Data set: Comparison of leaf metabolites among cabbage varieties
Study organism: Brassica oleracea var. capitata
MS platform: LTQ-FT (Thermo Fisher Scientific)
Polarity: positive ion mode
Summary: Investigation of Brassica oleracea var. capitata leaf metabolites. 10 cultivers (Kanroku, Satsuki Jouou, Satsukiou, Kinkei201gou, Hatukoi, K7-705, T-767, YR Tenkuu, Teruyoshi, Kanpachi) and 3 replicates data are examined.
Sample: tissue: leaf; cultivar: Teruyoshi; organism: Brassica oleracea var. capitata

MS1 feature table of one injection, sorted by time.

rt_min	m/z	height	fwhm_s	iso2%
15.18	811.877	6.3e3	52	-
15.21	811.903	1.0e4	38	-
15.21	1118.765	7.6e3	42	-
15.21	223.491	5.5e3	19	-
15.26	746.234	2.2e4	12	-
15.26	199.987	1.5e4	8	-
15.26	224.185	1.3e4	13	-
15.26	495.113	1.3e4	24	-
15.26	380.037	1.2e4	44	-
15.26	198.185	8.1e3	22	-
15.29	318.154	2.6e4	7	-
15.29	654.199	1.7e4	7	-
15.29	249.206	1.5e4	17	-
15.32	381.035	1.8e4	7	-
15.38	506.186	2.6e4	11	-
15.38	223.493	7.1e3	18	-
15.38	611.276	5.2e3	18	-
15.41	811.376	2.1e4	251	-
15.41	249.206	1.4e4	14	-
15.41	224.012	8.2e3	26	-
15.45	346.095	1.6e4	9	-
15.45	810.937	1.2e4	42	-
15.49	472.212	2.1e4	9	-
15.49	566.207	1.3e4	11	-
15.53	381.035	2.0e4	16	-
15.53	1148.757	8.3e3	24	-
15.53	607.264	8.3e3	22	-
15.53	469.339	7.3e3	79	-
15.56	1140.653	1.0e4	13	-
15.56	359.751	8.4e3	14	-
15.56	834.407	7.3e3	34	-
15.56	376.023	5.4e3	18	-
15.59	382.029	1.8e4	101	-
15.59	762.195	1.4e4	6	-
15.59	158.081	1.4e4	10	-
15.66	610.305	7.3e3	135	-
15.66	172.133	6.9e3	45	-
15.66	611.263	5.3e3	30	-
15.69	308.000	1.2e4	67	-
15.69	810.452	7.2e3	62	-
15.74	540.946	3.2e4	139	-
15.74	442.207	1.6e4	10	-
15.74	324.107	1.3e4	8	-
15.74	341.134	1.2e4	10	-
15.74	294.264	1.1e4	79	-
15.74	834.908	9.6e3	18	-
15.74	224.012	7.6e3	23	-
15.74	811.439	6.4e3	45	-
15.76	811.400	2.4e4	18	-
15.76	612.207	1.9e4	113	-
15.76	540.604	9.3e3	14	-
15.79	236.184	4.0e4	11	-
15.79	811.919	2.8e4	274	-
15.86	541.281	1.7e4	20	-
15.86	610.273	1.5e4	132	-
15.86	235.173	5.1e3	23	-
15.89	249.206	1.6e4	19	-
15.89	274.006	6.8e3	58	-
15.89	378.016	4.3e3	17	-
15.92	1148.759	9.1e3	15	-
15.92	379.043	6.7e3	26	-
15.92	609.233	6.5e3	58	-
15.92	143.118	5.2e3	13	-
16.01	1119.767	5.3e3	19	-
16.04	1146.752	3.3e4	78	-
16.04	1118.645	1.6e4	46	-
16.04	392.147	1.2e4	17	-
16.04	198.185	1.1e4	13	-
16.04	456.111	8.7e3	15	-
16.04	379.048	5.0e3	24	-
16.07	427.083	2.1e4	10	-
16.07	324.088	5.3e3	15	-
16.10	324.093	1.5e4	13	-
16.10	224.185	1.5e4	42	-
16.10	308.000	1.2e4	13	-
16.10	1140.652	9.7e3	15	-
16.10	1102.624	7.4e3	46	-
16.14	392.148	3.3e4	9	-
16.14	439.087	2.4e4	20	-
16.14	456.113	2.1e4	11	-
16.14	1147.756	1.9e4	80	-
16.14	382.029	1.7e4	20	-
16.14	249.206	1.4e4	50	-
16.14	380.037	1.2e4	20	-
16.14	1121.731	1.1e4	49	-
16.14	810.452	6.3e3	31	-
16.22	308.000	1.3e4	19	-
16.22	641.270	1.2e4	44	-
16.22	266.228	9.4e3	71	-
16.22	376.020	5.3e3	20	-
16.25	378.039	3.6e4	271	-
16.25	810.874	3.4e4	291	-
16.25	342.175	2.0e4	8	-
16.25	610.211	1.3e4	75	-
16.29	612.288	9.6e3	93	-
16.32	381.035	2.4e4	20	-
16.32	391.284	9.9e3	65	-
16.32	309.997	9.5e3	22	-
16.32	378.017	4.0e3	24	-
16.35	551.351	2.2e4	62	-
